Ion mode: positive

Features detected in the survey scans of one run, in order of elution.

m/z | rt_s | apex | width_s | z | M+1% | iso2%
100.016 | 507 | 8.9e0 | 2 | - | - | -
183.997 | 507 | 8.1e0 | 4 | - | - | -
241.893 | 508 | 2.2e1 | 13 | - | - | -
117.963 | 508 | 1.0e1 | 2 | - | - | -
112.521 | 508 | 9.1e0 | 8 | - | - | -
137.975 | 508 | 6.1e0 | 4 | - | - | -
130.970 | 508 | 4.3e1 | 5 | - | - | -
102.092 | 509 | 2.7e1 | 10 | 1 | 11 | -
100.008 | 509 | 5.6e0 | 4 | - | - | -
169.981 | 509 | 2.1e1 | 11 | 1 | 14 | -
155.005 | 510 | 3.9e1 | 5 | - | - | -
201.012 | 510 | 3.5e1 | 9 | - | - | -
156.989 | 510 | 1.1e1 | 6 | - | - | -
131.971 | 510 | 8.1e0 | 4 | - | - | -
110.523 | 510 | 5.1e0 | 8 | - | - | -
208.942 | 511 | 7.1e0 | 4 | - | - | -
159.970 | 511 | 1.5e1 | 4 | - | - | -
156.010 | 512 | 8.1e0 | 4 | - | - | -
176.979 | 512 | 6.1e0 | 4 | - | - | -
129.957 | 512 | 5.1e0 | 2 | - | - | -
117.967 | 513 | 1.0e1 | 3 | - | - | -
112.519 | 513 | 7.1e0 | 6 | - | - | -
149.958 | 513 | 6.1e0 | 4 | - | - | -
111.524 | 514 | 1.4e1 | 7 | - | - | -
101.509 | 514 | 5.1e0 | 5 | - | - | -
115.969 | 514 | 2.3e1 | 11 | - | - | -
101.077 | 514 | 6.1e0 | 5 | - | - | -
172.000 | 515 | 1.3e1 | 8 | - | - | -
141.001 | 515 | 1.1e1 | 7 | - | - | -
114.970 | 515 | 1.0e1 | 4 | - | - | -
185.988 | 515 | 1.5e1 | 6 | - | - | -
138.991 | 515 | 6.1e0 | 5 | - | - | -
165.986 | 516 | 9.1e0 | 7 | - | - | -
169.985 | 518 | 1.4e1 | 5 | - | - | -
139.994 | 518 | 2.9e1 | 10 | - | - | -
117.960 | 519 | 7.1e0 | 7 | - | - | -
149.031 | 519 | 5.1e0 | 3 | - | - | -
111.985 | 520 | 2.2e1 | 8 | - | - | -
224.001 | 520 | 8.1e0 | 4 | - | - | -
236.942 | 520 | 6.1e0 | 6 | - | - | -
201.012 | 520 | 4.1e1 | 7 | - | - | -
241.887 | 520 | 1.9e1 | 4 | - | - | -
102.095 | 521 | 2.4e1 | 15 | - | - | -
112.965 | 521 | 1.4e1 | 6 | - | - | -
182.986 | 522 | 4.1e1 | 7 | - | - | -
148.978 | 522 | 5.1e0 | 3 | - | - | -
112.518 | 522 | 1.0e1 | 5 | - | - | -
153.010 | 522 | 5.1e0 | 6 | - | - | -
158.004 | 524 | 1.1e1 | 6 | - | - | -
139.965 | 525 | 1.4e1 | 9 | - | - | -
115.969 | 526 | 1.7e1 | 9 | - | - | -
111.522 | 526 | 1.6e1 | 8 | - | - | -
113.019 | 526 | 1.0e1 | 8 | - | - | -
101.509 | 526 | 5.1e0 | 5 | - | - | -
145.959 | 528 | 1.4e1 | 4 | - | - | -
201.015 | 529 | 3.3e1 | 8 | - | - | -
242.897 | 529 | 9.1e0 | 5 | - | - | -
101.075 | 529 | 6.1e0 | 4 | - | - | -
102.097 | 529 | 2.1e1 | 14 | 1 | 14 | -
182.992 | 530 | 3.6e1 | 3 | - | - | -
100.509 | 530 | 2.0e1 | 6 | - | - | -
155.004 | 530 | 3.8e1 | 8 | - | - | -
185.991 | 530 | 1.6e1 | 5 | - | - | -
111.522 | 530 | 1.5e1 | 8 | - | - | -
112.520 | 530 | 1.2e1 | 8 | - | - | -
165.992 | 531 | 1.0e1 | 5 | - | - | -
224.003 | 531 | 1.0e1 | 8 | - | - | -
107.073 | 532 | 6.1e0 | 8 | - | - | -
182.985 | 532 | 4.5e1 | 8 | - | - | -
144.986 | 532 | 5.4e0 | 6 | - | - | -
147.974 | 532 | 5.1e0 | 5 | - | - | -
142.970 | 533 | 1.6e1 | 3 | - | - | -
149.960 | 533 | 6.1e0 | 4 | - | - | -
154.998 | 534 | 4.1e1 | 8 | - | - | -
111.988 | 534 | 3.0e1 | 10 | - | - | -
184.996 | 535 | 1.7e1 | 4 | - | - | -
159.970 | 535 | 1.3e1 | 5 | - | - | -
204.981 | 535 | 5.8e0 | 5 | - | - | -
111.984 | 535 | 2.5e1 | 7 | - | - | -
117.964 | 536 | 1.0e1 | 4 | - | - | -
139.992 | 537 | 2.3e1 | 3 | - | - | -
110.522 | 537 | 6.1e0 | 3 | - | - | -
100.511 | 537 | 2.6e1 | 23 | - | - | -
111.526 | 539 | 1.7e1 | 5 | - | - | -
143.965 | 539 | 1.6e1 | 4 | - | - | -
112.960 | 539 | 1.2e1 | 5 | - | - | -
100.015 | 539 | 9.0e0 | 10 | - | - | -
241.892 | 540 | 1.8e1 | 7 | - | - | -
486.102 | 540 | 2.1e1 | 4 | - | - | -
112.966 | 540 | 1.2e1 | 6 | - | - | -
121.068 | 541 | 3.8e1 | 6 | - | - | -
201.009 | 541 | 3.7e1 | 5 | - | - | -
147.970 | 541 | 5.1e0 | 6 | - | - | -
466.225 | 541 | 4.4e1 | 3 | - | - | -
128.958 | 541 | 4.4e1 | 5 | - | - | -
184.986 | 541 | 2.2e1 | 6 | - | - | -
425.129 | 541 | 1.0e1 | 4 | - | - | -
144.982 | 541 | 6.1e0 | 8 | - | - | -
487.107 | 542 | 1.2e1 | 4 | - | - | -
105.074 | 542 | 4.4e1 | 12 | - | - | -
267.131 | 542 | 2.1e1 | 9 | - | - | -
114.975 | 542 | 9.1e0 | 8 | - | - | -
139.991 | 543 | 2.2e1 | 4 | - | - | -
186.964 | 543 | 4.0e1 | 8 | - | - | -
159.969 | 543 | 1.3e1 | 4 | - | - | -
489.114 | 544 | 7.1e0 | 3 | - | - | -
184.990 | 544 | 2.4e1 | 6 | - | - | -
281.112 | 544 | 1.3e1 | 6 | - | - | -
102.023 | 544 | 7.1e0 | 6 | - | - | -
100.016 | 545 | 1.1e1 | 3 | - | - | -
113.022 | 545 | 9.1e0 | 3 | - | - | -
149.032 | 545 | 6.1e0 | 2 | - | - | -
142.965 | 545 | 1.2e1 | 4 | - | - | -
201.015 | 546 | 3.4e1 | 11 | - | - | -
208.953 | 546 | 6.3e0 | 7 | - | - | -
102.093 | 547 | 2.6e1 | 12 | - | - | -
155.000 | 547 | 4.4e1 | 14 | - | - | -
115.967 | 547 | 2.0e1 | 11 | - | - | -
486.114 | 547 | 1.6e1 | 3 | - | - | -
185.991 | 548 | 1.8e1 | 3 | - | - | -
425.135 | 548 | 1.0e1 | 4 | - | - | -
171.990 | 548 | 8.1e0 | 5 | - | - | -
106.076 | 548 | 5.1e0 | 5 | - | - | -
101.510 | 549 | 5.1e0 | 4 | - | - | -
149.954 | 549 | 9.1e0 | 11 | - | - | -
183.993 | 549 | 7.1e0 | 5 | - | - | -
224.000 | 550 | 1.2e1 | 5 | - | - | -
144.990 | 550 | 6.1e0 | 5 | - | - | -
474.258 | 550 | 4.2e1 | 6 | - | - | -
147.064 | 550 | 5.1e0 | 4 | - | - | -
112.961 | 551 | 1.0e1 | 6 | - | - | -
419.231 | 552 | 2.1e1 | 4 | - | - | -
158.003 | 553 | 1.0e1 | 10 | - | - | -
487.105 | 553 | 6.1e0 | 4 | - | - | -
131.972 | 553 | 5.2e0 | 5 | - | - | -
474.263 | 553 | 2.6e1 | 3 | - | - | -
147.968 | 553 | 7.1e0 | 3 | - | - | -
110.525 | 553 | 6.1e0 | 5 | - | - | -
102.098 | 554 | 1.9e1 | 3 | - | - | -
432.250 | 554 | 4.4e1 | 5 | - | - | -
466.220 | 554 | 2.1e1 | 4 | - | - | -
143.961 | 554 | 1.7e1 | 3 | - | - | -
115.969 | 555 | 2.2e1 | 12 | - | - | -
130.972 | 556 | 3.7e1 | 10 | - | - | -
100.514 | 556 | 2.8e1 | 7 | - | - | -
185.986 | 556 | 1.5e1 | 5 | - | - | -
114.971 | 556 | 1.3e1 | 4 | - | - | -
113.015 | 556 | 1.1e1 | 4 | - | - | -
369.169 | 556 | 8.2e0 | 3 | - | - | -
267.129 | 556 | 1.6e1 | 5 | - | - | -
127.969 | 557 | 5.6e0 | 6 | - | - | -
117.963 | 557 | 7.1e0 | 6 | - | - | -
111.523 | 558 | 2.3e1 | 16 | - | - | -
102.095 | 559 | 2.0e1 | 4 | - | - | -
236.942 | 559 | 6.1e0 | 6 | - | - | -
139.023 | 559 | 5.1e0 | 12 | - | - | -
184.990 | 559 | 2.0e1 | 5 | - | - | -
125.972 | 559 | 8.1e0 | 7 | - | - | -
130.971 | 560 | 3.6e1 | 9 | - | - | -
149.958 | 560 | 8.3e0 | 8 | - | - | -
101.071 | 560 | 7.8e0 | 5 | - | - | -
224.001 | 561 | 8.1e0 | 3 | - | - | -
112.517 | 562 | 6.8e0 | 3 | - | - | -
156.000 | 562 | 6.1e0 | 4 | - | - | -
184.991 | 563 | 2.3e1 | 8 | - | - | -
143.960 | 564 | 1.8e1 | 5 | - | - | -
117.964 | 564 | 1.0e1 | 3 | - | - | -
111.985 | 564 | 2.1e1 | 5 | - | - | -
111.990 | 565 | 1.7e1 | 4 | - | - | -
228.273 | 565 | 5.9e0 | 4 | - | - | -
115.968 | 565 | 2.1e1 | 4 | - | - | -
110.022 | 566 | 3.8e1 | 10 | - | - | -
137.990 | 566 | 6.7e0 | 11 | - | - | -
185.992 | 567 | 1.4e1 | 6 | - | - | -
143.964 | 567 | 2.0e1 | 6 | - | - | -
156.972 | 567 | 8.1e0 | 6 | - | - | -
126.959 | 567 | 6.1e0 | 4 | - | - | -
128.955 | 568 | 3.9e1 | 5 | - | - | -
241.893 | 568 | 2.1e1 | 6 | - | - | -
241.889 | 569 | 2.2e1 | 3 | - | - | -
140.964 | 569 | 8.5e0 | 2 | - | - | -
163.992 | 569 | 7.1e0 | 3 | - | - | -
154.995 | 571 | 3.8e1 | 5 | - | - | -
182.985 | 571 | 4.3e1 | 5 | - | - | -
169.980 | 572 | 1.7e1 | 6 | - | - | -
147.970 | 572 | 9.1e0 | 6 | - | - | -
201.013 | 573 | 3.5e1 | 5 | - | - | -
112.971 | 573 | 1.4e1 | 7 | - | - | -
186.959 | 573 | 3.2e1 | 6 | - | - | -
243.888 | 574 | 9.1e0 | 4 | - | - | -
139.991 | 575 | 3.0e1 | 8 | - | - | -
111.985 | 575 | 2.3e1 | 6 | - | - | -
159.971 | 575 | 2.0e1 | 4 | - | - | -
117.960 | 575 | 1.3e1 | 7 | - | - | -
170.990 | 575 | 6.1e0 | 3 | - | - | -
102.093 | 576 | 1.7e1 | 6 | - | - | -
145.930 | 576 | 9.3e0 | 5 | - | - | -
236.940 | 576 | 7.1e0 | 5 | - | - | -
112.520 | 576 | 1.3e1 | 12 | - | - | -
143.963 | 577 | 2.2e1 | 3 | - | - | -
